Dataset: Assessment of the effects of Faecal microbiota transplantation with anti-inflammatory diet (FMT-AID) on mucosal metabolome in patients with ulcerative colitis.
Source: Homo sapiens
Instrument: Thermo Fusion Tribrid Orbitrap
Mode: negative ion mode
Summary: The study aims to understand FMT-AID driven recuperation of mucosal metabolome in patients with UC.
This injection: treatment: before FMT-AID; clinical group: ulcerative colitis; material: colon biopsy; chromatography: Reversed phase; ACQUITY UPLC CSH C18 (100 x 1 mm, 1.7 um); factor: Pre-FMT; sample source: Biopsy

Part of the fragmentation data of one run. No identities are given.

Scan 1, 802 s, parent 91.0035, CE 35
64.398; 852 | 54.411; 1000

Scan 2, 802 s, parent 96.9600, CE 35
96.960; 1000 | 79.957; 363 | 78.959; 299

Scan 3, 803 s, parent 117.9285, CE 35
117.928; 859 | 100.925; 1000 | 85.017; 51 | 74.004; 45

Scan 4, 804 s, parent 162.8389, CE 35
162.838; 1000 | 104.931; 53 | 94.924; 122 | 51.957; 48

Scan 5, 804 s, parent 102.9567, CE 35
87.986; 932 | 78.874; 918 | 60.936; 1000

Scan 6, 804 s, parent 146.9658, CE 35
123.151; 65 | 123.014; 66 | 116.917; 61 | 102.948; 87
102.931; 118 | 100.933; 101 | 61.988; 1000

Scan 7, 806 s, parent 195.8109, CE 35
195.810; 334 | 160.841; 1000 | 158.846; 27

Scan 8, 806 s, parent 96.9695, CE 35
79.957; 1000 | 78.959; 783

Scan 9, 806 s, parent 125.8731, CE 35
110.794; 845 | 104.033; 883 | 103.879; 964 | 89.954; 1000
85.533; 808 | 79.517; 884 | 75.324; 860 | 62.179; 873
57.462; 948

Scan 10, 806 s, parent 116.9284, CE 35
116.928; 977 | 100.925; 24 | 99.925; 1000

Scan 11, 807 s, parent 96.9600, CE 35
96.960; 1000 | 79.957; 383 | 78.959; 293

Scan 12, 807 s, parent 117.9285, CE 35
117.928; 1000 | 101.924; 68 | 100.925; 925 | 99.925; 68
88.946; 59 | 67.916; 61

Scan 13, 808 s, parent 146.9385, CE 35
142.141; 72 | 102.948; 128 | 102.931; 195 | 67.085; 83
61.988; 1000

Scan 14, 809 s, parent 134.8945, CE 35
134.894; 1000 | 99.925; 328 | 98.099; 48 | 92.025; 223
65.060; 55

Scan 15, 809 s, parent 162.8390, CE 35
162.838; 1000 | 152.054; 82 | 135.816; 97 | 127.792; 86
125.499; 88 | 100.409; 85 | 100.365; 77 | 89.737; 81
78.379; 84 | 67.645; 75

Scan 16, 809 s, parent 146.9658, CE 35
102.931; 150 | 100.933; 67 | 84.074; 61 | 61.988; 1000

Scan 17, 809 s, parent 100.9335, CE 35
99.159; 817 | 89.213; 883 | 69.212; 908 | 64.029; 1000
60.161; 831 | 51.498; 891

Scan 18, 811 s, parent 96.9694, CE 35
79.957; 1000 | 78.959; 828

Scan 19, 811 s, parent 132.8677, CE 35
132.867; 1000 | 115.920; 610 | 100.933; 421 | 96.969; 70

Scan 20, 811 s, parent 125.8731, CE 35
109.809; 830 | 86.021; 852 | 76.921; 938 | 72.163; 855
71.688; 950 | 71.321; 842 | 64.370; 886 | 60.476; 1000
56.633; 798 | 54.039; 859 | 50.594; 853

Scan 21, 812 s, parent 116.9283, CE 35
116.928; 897 | 100.925; 26 | 99.925; 1000

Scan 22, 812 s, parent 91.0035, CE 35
70.660; 1000 | 58.360; 916

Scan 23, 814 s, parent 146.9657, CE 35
146.965; 62 | 117.044; 57 | 102.931; 206 | 62.900; 48
61.988; 1000 | 58.987; 48

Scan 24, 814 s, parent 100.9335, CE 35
94.920; 902 | 90.883; 1000 | 87.997; 881 | 80.587; 986
76.433; 907 | 75.800; 890 | 73.528; 899 | 68.646; 810
64.785; 944 | 61.448; 886

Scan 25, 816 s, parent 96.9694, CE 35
79.957; 1000 | 78.959; 858 | 55.078; 21

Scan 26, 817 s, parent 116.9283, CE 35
116.928; 886 | 100.925; 21 | 99.925; 1000 | 73.029; 32

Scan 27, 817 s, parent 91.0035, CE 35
80.592; 882 | 75.943; 812 | 56.216; 1000 | 55.218; 743
52.619; 784

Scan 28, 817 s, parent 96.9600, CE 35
96.960; 1000 | 79.957; 319 | 78.959; 285

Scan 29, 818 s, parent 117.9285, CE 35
117.928; 948 | 100.925; 1000 | 75.080; 64 | 54.954; 66

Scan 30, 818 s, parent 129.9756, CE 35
102.996; 128 | 92.088; 141 | 91.084; 125 | 88.040; 403
81.039; 126 | 61.988; 1000

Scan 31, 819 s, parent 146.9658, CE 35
123.886; 42 | 102.937; 67 | 102.931; 143 | 100.925; 52
100.898; 45 | 89.024; 53 | 78.060; 44 | 72.095; 45
61.988; 1000 | 52.032; 45

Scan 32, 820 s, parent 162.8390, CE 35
162.838; 1000 | 145.890; 136 | 131.115; 105 | 121.074; 121
56.028; 110

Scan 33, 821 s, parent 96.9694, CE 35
79.957; 1000 | 78.959; 879

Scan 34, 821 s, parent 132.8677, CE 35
132.867; 1000 | 115.920; 656 | 113.899; 62 | 100.933; 424
100.925; 79 | 99.925; 82 | 96.969; 83 | 73.879; 71

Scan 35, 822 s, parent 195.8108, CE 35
195.810; 123 | 182.777; 38 | 160.841; 1000 | 65.017; 40

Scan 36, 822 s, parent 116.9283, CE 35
116.928; 939 | 100.925; 22 | 99.925; 1000 | 73.029; 37

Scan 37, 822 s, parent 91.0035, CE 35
78.543; 954 | 63.068; 1000

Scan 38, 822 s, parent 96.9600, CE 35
96.960; 1000 | 79.957; 400 | 78.958; 272 | 66.099; 9

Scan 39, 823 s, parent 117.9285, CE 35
117.928; 1000 | 102.300; 207 | 100.925; 957 | 92.473; 186
80.189; 204 | 73.585; 174 | 70.423; 193 | 67.758; 171
64.758; 163 | 64.249; 169 | 51.657; 186

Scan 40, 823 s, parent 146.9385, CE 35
102.948; 57 | 102.931; 281 | 100.933; 76 | 61.988; 1000

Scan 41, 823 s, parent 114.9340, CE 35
114.933; 911 | 97.931; 1000 | 96.407; 473 | 94.794; 365
67.850; 361 | 67.214; 325 | 66.276; 433 | 55.832; 404
53.862; 421 | 53.113; 342 | 51.382; 366

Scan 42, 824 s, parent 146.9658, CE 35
108.626; 82 | 102.931; 160 | 96.018; 86 | 83.760; 92
76.522; 86 | 71.341; 87 | 67.269; 91 | 61.988; 1000
56.706; 88 | 55.241; 83 | 51.272; 90 | 50.447; 88

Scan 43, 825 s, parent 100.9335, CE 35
89.869; 903 | 74.004; 893 | 71.005; 1000

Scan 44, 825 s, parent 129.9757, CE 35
114.616; 91 | 111.458; 102 | 102.737; 87 | 98.393; 103
88.040; 260 | 78.409; 97 | 65.894; 88 | 64.762; 94
61.988; 1000 | 59.646; 85 | 56.761; 84 | 50.541; 82

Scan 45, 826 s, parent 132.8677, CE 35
132.867; 1000 | 115.920; 472 | 115.916; 95 | 100.933; 256
93.018; 91 | 87.901; 90 | 85.884; 98 | 63.995; 82

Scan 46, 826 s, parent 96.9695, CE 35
79.957; 1000 | 78.958; 897 | 71.510; 49 | 53.646; 43
51.374; 52 | 51.234; 42

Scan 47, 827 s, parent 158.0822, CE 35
158.081; 1000 | 132.044; 445 | 125.872; 645 | 100.071; 422
83.930; 410 | 61.925; 380

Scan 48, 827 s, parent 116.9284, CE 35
116.928; 559 | 100.925; 26 | 99.925; 1000

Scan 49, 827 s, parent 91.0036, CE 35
89.112; 856 | 89.108; 918 | 58.891; 1000 | 51.990; 812

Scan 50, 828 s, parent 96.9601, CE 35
96.960; 1000 | 79.957; 315 | 78.959; 309 | 57.921; 13

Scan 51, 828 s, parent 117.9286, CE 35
117.928; 1000 | 100.925; 877 | 81.979; 136 | 63.024; 138

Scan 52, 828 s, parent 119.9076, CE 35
116.590; 664 | 107.704; 696 | 100.662; 698 | 87.741; 531
84.264; 579 | 70.391; 561 | 66.139; 649 | 61.988; 1000
57.476; 657 | 55.720; 542 | 52.230; 616

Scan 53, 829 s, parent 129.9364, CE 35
98.010; 231 | 88.040; 549 | 61.988; 1000 | 61.892; 208
56.898; 219 | 55.902; 229

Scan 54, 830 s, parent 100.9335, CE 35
93.137; 629 | 87.851; 598 | 80.373; 586 | 79.535; 709
71.036; 572 | 68.990; 546 | 68.285; 641 | 62.647; 1000
57.120; 704 | 55.837; 616 | 51.883; 605 | 51.498; 669

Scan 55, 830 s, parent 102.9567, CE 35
76.957; 857 | 58.926; 859 | 53.922; 1000

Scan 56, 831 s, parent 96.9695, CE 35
79.957; 1000 | 78.959; 739

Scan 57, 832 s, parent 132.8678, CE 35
132.867; 1000 | 115.920; 362 | 103.918; 110 | 100.933; 225
50.071; 70

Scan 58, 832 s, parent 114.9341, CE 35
114.933; 1000 | 98.183; 90 | 97.931; 615 | 76.125; 91
60.984; 89

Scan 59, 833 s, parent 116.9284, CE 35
116.928; 894 | 100.925; 28 | 99.925; 1000

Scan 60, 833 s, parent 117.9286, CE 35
117.928; 926 | 101.923; 49 | 100.925; 1000 | 99.925; 87

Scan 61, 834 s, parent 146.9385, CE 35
127.861; 34 | 102.948; 53 | 102.937; 52 | 102.931; 219
100.933; 73 | 100.925; 77 | 89.024; 61 | 61.988; 1000

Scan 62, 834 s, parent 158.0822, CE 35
158.081; 1000 | 116.784; 856 | 99.655; 633 | 84.063; 649
55.338; 676 | 51.685; 780

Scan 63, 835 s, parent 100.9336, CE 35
95.298; 786 | 90.598; 798 | 79.345; 872 | 74.464; 1000
61.762; 827 | 61.568; 802 | 51.664; 905

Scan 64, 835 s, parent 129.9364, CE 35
105.073; 74 | 88.040; 220 | 83.917; 85 | 61.988; 1000
50.051; 89

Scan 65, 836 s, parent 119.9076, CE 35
118.121; 398 | 107.927; 323 | 61.988; 1000 | 56.912; 315

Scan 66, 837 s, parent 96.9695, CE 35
79.957; 1000 | 78.959; 733

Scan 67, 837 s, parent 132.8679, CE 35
132.867; 988 | 116.114; 59 | 115.920; 1000 | 110.083; 69
106.097; 73 | 102.931; 73 | 100.933; 581 | 96.969; 87
53.078; 50

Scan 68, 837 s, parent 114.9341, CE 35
114.933; 876 | 97.931; 1000 | 94.207; 74 | 74.708; 67
73.045; 66 | 58.404; 72 | 52.161; 74

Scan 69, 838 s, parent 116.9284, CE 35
116.928; 936 | 100.925; 28 | 99.925; 1000

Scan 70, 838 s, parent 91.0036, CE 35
80.063; 1000 | 58.983; 900

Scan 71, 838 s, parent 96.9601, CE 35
96.960; 1000 | 79.957; 352 | 78.959; 261

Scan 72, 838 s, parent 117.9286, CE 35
117.928; 838 | 101.923; 45 | 100.925; 1000 | 99.925; 86
77.013; 36

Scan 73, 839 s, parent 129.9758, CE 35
109.976; 85 | 88.124; 84 | 88.040; 245 | 87.028; 94
61.988; 1000

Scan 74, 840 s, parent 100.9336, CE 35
93.422; 843 | 71.060; 914 | 70.120; 833 | 67.228; 807
65.454; 961 | 64.671; 1000 | 57.522; 922 | 51.371; 937

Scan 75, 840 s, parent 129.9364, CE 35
97.075; 100 | 88.040; 182 | 86.052; 102 | 61.988; 1000
